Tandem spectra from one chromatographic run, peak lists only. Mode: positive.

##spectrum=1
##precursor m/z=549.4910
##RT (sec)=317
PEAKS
(165.0909 70)
(195.0363 105)
(215.1772 29)
(237.2253 24)
(310.9992 25)
(329.0039 43)
(369.3530 174)
(371.0546 304)
(429.0896 30)
(429.2489 27)
(429.2888 31)
(429.3737 495)
(549.4894 1000)

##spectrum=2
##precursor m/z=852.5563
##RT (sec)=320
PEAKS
(184.0728 169)
(575.5040 59)
(649.5196 773)
(799.5689 37)
(820.5478 126)
(834.5279 693)
(852.5546 1000)

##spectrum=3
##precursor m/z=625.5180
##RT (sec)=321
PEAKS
(195.0356 41)
(339.2892 107)
(340.3579 171)
(601.5186 372)
(625.5186 1000)

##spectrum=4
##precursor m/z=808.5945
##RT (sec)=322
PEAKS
(184.0727 113)
(593.4520 40)
(614.1815 86)
(623.5035 292)
(625.5165 44)
(667.5273 94)
(776.5756 1000)
(790.5438 71)

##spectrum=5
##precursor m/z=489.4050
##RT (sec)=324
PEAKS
(59.0631 315)
(331.3360 65)
(349.3470 112)
(366.3735 797)
(431.3529 56)
(489.4056 1000)

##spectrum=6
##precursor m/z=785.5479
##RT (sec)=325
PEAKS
(184.0715 135)
(599.5021 82)
(600.5041 86)
(704.5240 845)
(711.4984 248)
(785.5555 1000)

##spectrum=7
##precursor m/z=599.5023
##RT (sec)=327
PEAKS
(431.3805 114)
(447.3743 41)
(469.3652 1000)
(599.5041 203)

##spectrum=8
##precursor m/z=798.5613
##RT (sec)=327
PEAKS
(184.0725 151)
(469.3625 12)
(575.5038 176)
(599.4986 8)
(623.5004 30)
(657.5101 16)
(701.5535 160)
(764.5234 150)
(780.5558 7)
(798.5651 1000)

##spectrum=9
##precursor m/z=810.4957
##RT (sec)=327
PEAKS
(184.0731 531)
(616.1780 288)
(625.5192 154)
(804.5554 1000)

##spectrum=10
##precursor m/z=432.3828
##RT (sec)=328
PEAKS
(138.0626 92)
(152.9849 42)
(165.0947 130)
(165.1164 50)
(166.0620 94)
(166.0952 123)
(167.0720 233)
(167.0956 87)
(168.0984 58)
(176.1126 74)
(193.0787 62)
(195.0324 228)
(196.0362 118)
(202.1300 64)
(221.1418 83)
(237.0827 225)
(238.0865 516)
(432.3813 1000)

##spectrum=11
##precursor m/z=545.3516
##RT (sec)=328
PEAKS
(149.1299 64)
(165.0901 69)
(167.0968 83)
(179.0638 70)
(195.0343 159)
(238.0814 96)
(289.2887 109)
(307.3019 72)
(403.3444 82)
(417.3806 232)
(427.3550 163)
(428.3842 78)
(432.3438 120)
(432.3569 113)
(432.3829 484)
(445.3712 1000)
(527.3600 87)
(545.3506 419)

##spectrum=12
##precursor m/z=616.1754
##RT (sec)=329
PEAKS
(165.0914 21)
(195.0357 34)
(203.1279 22)
(217.0131 24)
(217.1222 15)
(237.0818 16)
(238.0834 22)
(289.2887 22)
(307.3054 32)
(432.3467 28)
(432.3778 116)
(445.3664 273)
(527.3393 67)
(545.2520 19)
(545.3568 180)
(545.3858 22)
(557.1641 131)
(616.1744 1000)

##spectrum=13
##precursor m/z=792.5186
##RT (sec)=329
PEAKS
(184.0728 58)
(310.2744 74)
(385.2738 437)
(408.2498 24)
(601.5188 99)
(603.5181 30)
(607.5101 23)
(645.4882 385)
(651.5350 31)
(774.5176 25)
(778.5370 260)
(786.5103 354)
(786.5969 66)
(792.5240 1000)

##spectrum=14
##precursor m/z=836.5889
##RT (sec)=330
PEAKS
(184.0729 80)
(643.4680 183)
(651.5332 349)
(767.4629 146)
(778.5379 335)
(802.5397 53)
(808.5861 75)
(826.5365 1000)

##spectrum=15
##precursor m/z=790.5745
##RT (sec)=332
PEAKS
(184.0728 457)
(601.5180 147)
(780.5549 1000)

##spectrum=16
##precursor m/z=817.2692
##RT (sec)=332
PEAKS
(184.0729 455)
(399.2547 54)
(544.3401 333)
(601.5141 374)
(625.5075 42)
(631.4695 77)
(649.5108 77)
(732.5467 88)
(755.5375 103)
(756.5446 672)
(773.5395 47)
(780.5557 1000)
(782.5721 98)
(790.5453 704)
(796.5388 48)
(814.5206 490)
(814.5961 993)
(817.2610 61)

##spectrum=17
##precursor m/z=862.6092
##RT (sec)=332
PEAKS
(184.0728 204)
(804.5540 1000)
(854.5704 379)
(862.6081 233)

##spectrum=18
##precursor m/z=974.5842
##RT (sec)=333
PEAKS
(184.0725 140)
(780.5540 312)
(804.5552 1000)
(854.5743 158)
(862.6075 159)
(974.5845 107)

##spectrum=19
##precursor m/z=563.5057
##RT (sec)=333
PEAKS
(137.1315 80)
(149.0982 83)
(149.1086 83)
(163.0202 58)
(165.0936 175)
(185.1174 185)
(203.1269 446)
(217.0214 100)
(269.0161 112)
(427.3554 596)
(427.3913 70)
(445.0256 120)
(563.5030 1000)

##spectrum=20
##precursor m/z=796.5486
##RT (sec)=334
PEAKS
(184.0725 76)
(385.2734 54)
(526.2911 57)
(593.4532 210)
(717.4463 164)
(776.5223 1000)
(796.5500 573)

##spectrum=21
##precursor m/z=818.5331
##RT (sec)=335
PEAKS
(184.0731 146)
(385.2721 41)
(806.5627 1000)
(818.5272 252)

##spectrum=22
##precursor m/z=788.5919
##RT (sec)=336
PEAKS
(184.0727 156)
(621.4865 255)
(719.5633 54)
(730.5375 1000)
(762.5067 199)
(788.5919 231)

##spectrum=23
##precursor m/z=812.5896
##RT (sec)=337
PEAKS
(184.0724 242)
(616.1746 383)
(625.5198 120)
(627.5325 129)
(754.5368 1000)
(804.5529 460)
(810.2004 239)
(810.5570 247)

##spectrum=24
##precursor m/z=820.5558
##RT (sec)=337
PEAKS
(184.0722 234)
(616.1729 155)
(618.1756 51)
(621.4872 54)
(625.5212 53)
(627.5349 180)
(754.5383 1000)
(762.5135 57)
(804.5521 221)
(810.2087 106)
(810.5396 59)
(812.5607 682)
(820.5480 407)

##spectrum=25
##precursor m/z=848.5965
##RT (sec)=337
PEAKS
(184.0725 146)
(754.5321 93)
(812.5568 55)
(820.5629 44)
(830.5676 1000)

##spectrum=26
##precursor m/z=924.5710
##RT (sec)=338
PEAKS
(184.0724 146)
(730.5381 517)
(878.5699 1000)
(924.5659 207)

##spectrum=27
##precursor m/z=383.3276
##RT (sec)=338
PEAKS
(59.0608 63)
(69.0698 34)
(71.0833 17)
(81.0701 28)
(97.0656 20)
(143.0840 43)
(145.1006 37)
(161.0988 52)
(163.1076 39)
(177.1272 127)
(201.1245 87)
(365.3180 78)
(383.3307 1000)

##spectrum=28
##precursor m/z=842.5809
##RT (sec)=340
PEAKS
(184.0730 277)
(752.5228 61)
(768.5555 1000)
(782.5709 160)
(784.5724 57)
(842.5734 826)

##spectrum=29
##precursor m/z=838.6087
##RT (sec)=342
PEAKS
(184.0727 114)
(780.5541 1000)
(824.5612 43)
(838.6058 220)

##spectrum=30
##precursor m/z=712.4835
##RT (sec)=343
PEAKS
(184.0720 41)
(547.4716 1000)
(571.4769 304)
(613.2637 165)
(688.4880 539)
(712.4895 328)

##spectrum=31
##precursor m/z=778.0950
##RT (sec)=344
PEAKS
(184.0731 220)
(285.2411 49)
(547.4748 1000)
(571.4706 541)
(595.4738 102)
(613.2706 180)
(688.4922 524)
(712.4962 535)
(719.4705 60)
(719.5424 117)
(756.5423 68)
(756.5758 42)
(757.5511 114)

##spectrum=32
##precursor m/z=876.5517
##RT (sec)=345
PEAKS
(184.0732 107)
(802.5458 160)
(802.5968 67)
(818.5686 1000)
(876.5566 312)

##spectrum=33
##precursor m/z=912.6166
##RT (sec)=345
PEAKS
(184.0726 64)
(651.5370 187)
(652.5383 1000)
(693.4802 43)
(718.5382 73)
(802.5470 52)
(818.5686 324)
(854.5696 436)
(876.5577 271)

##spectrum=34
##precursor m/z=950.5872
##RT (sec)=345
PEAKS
(184.0728 109)
(652.5383 155)
(756.5546 1000)
(854.5707 72)
(912.5688 93)
(950.5850 272)

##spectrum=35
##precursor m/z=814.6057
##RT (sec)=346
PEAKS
(184.0733 132)
(718.5410 111)
(756.5552 1000)
(814.6069 208)

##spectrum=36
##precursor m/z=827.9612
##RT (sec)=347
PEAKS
(184.0731 216)
(756.5557 1000)
(814.5444 48)
(814.6063 103)

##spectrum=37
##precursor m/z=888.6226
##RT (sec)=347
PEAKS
(184.0732 116)
(628.5391 194)
(651.5350 44)
(830.5707 1000)
(852.5551 120)
(888.6231 159)

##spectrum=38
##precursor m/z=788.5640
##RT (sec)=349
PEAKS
(184.0728 59)
(603.5348 223)
(647.5035 1000)
(651.5343 168)

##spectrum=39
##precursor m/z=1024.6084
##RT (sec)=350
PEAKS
(341.3059 117)
(627.5350 1000)
(830.5698 113)
(887.5685 63)
(904.5872 41)

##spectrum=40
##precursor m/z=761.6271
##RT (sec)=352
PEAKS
(184.0741 1000)
(703.5764 168)
(756.5558 939)

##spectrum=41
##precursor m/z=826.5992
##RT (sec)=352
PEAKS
(184.0738 1000)
(768.5550 238)
(806.5715 384)
(808.5840 44)
(826.5943 350)

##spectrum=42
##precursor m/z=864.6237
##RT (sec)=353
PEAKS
(184.0735 130)
(768.5546 63)
(806.5708 1000)
(826.5970 82)
(864.6230 152)

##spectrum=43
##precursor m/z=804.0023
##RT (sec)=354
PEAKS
(184.0740 1000)
(502.3290 41)
(520.3389 41)
(745.5582 173)
(782.5670 350)

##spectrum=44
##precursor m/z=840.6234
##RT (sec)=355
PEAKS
(184.0740 144)
(655.5571 55)
(782.5692 1000)
(828.5530 84)
(840.6137 172)

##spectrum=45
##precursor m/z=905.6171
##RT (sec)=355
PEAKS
(184.0739 144)
(627.5335 137)
(628.5382 687)
(655.5580 58)
(782.5702 1000)
(840.6125 110)
(888.5671 145)

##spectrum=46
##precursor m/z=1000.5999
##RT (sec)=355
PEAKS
(184.0738 136)
(627.5345 153)
(628.5380 809)
(782.5694 289)
(806.5696 1000)
(888.5685 133)
(905.5696 183)
(1000.6000 269)

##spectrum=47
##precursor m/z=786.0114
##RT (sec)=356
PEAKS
(184.0736 1000)
(185.0768 343)
(186.0782 230)
(769.5580 770)
(783.0955 65)

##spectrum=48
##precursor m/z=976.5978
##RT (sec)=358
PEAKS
(184.0732 151)
(782.5693 1000)
(856.5854 539)
(976.5978 281)

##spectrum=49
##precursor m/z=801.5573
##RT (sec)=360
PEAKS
(184.0732 104)
(623.5045 44)
(645.4858 304)
(743.4611 146)
(786.5061 1000)
(786.5802 613)

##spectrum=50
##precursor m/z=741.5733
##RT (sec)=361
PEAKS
(599.5037 137)
(600.5062 1000)

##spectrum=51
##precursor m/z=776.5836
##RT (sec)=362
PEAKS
(184.0728 131)
(337.2738 129)
(591.5339 47)
(604.5377 41)
(623.5032 1000)
(635.5018 300)
(764.5234 224)

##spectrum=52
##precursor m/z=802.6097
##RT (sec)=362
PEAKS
(184.0730 263)
(591.5342 92)
(604.5369 65)
(623.5010 444)
(635.5026 607)
(647.5074 42)
(718.5367 49)
(744.5531 599)
(764.5284 104)
(776.5546 1000)
(802.5977 210)

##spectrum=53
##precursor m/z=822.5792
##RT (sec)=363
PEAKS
(184.0731 349)
(623.5051 61)
(673.5151 65)
(756.5530 100)
(764.5204 92)
(814.5739 1000)

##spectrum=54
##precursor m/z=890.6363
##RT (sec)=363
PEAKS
(184.0725 172)
(623.5057 60)
(629.5444 58)
(630.5528 335)
(671.5007 43)
(756.5488 43)
(764.5270 70)
(795.4924 62)
(796.5764 147)
(814.5709 343)
(822.5959 502)
(832.5849 1000)
(854.5692 583)
(890.6345 194)

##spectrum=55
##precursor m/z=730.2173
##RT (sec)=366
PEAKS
(184.0731 375)
(629.5490 1000)

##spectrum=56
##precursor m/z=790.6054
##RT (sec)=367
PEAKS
(184.0737 282)
(649.5187 1000)
(732.5537 393)
(770.5698 138)

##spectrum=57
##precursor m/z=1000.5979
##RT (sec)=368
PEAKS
(184.0735 113)
(806.5703 1000)
(820.5827 234)
(1000.5996 213)

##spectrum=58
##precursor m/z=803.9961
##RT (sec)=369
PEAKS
(184.0735 843)
(717.5925 1000)

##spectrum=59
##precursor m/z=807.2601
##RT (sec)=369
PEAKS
(184.0739 1000)
(185.0765 88)

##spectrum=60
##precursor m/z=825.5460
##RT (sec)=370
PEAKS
(184.0737 335)
(806.5714 222)
(807.5753 1000)

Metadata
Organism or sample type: Rattus norvegicus
Preparation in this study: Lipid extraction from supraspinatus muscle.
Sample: material: supraspinatus muscle; time: 30 days after surgery; health: rotator cuff tear; setting: left shoulder
Study: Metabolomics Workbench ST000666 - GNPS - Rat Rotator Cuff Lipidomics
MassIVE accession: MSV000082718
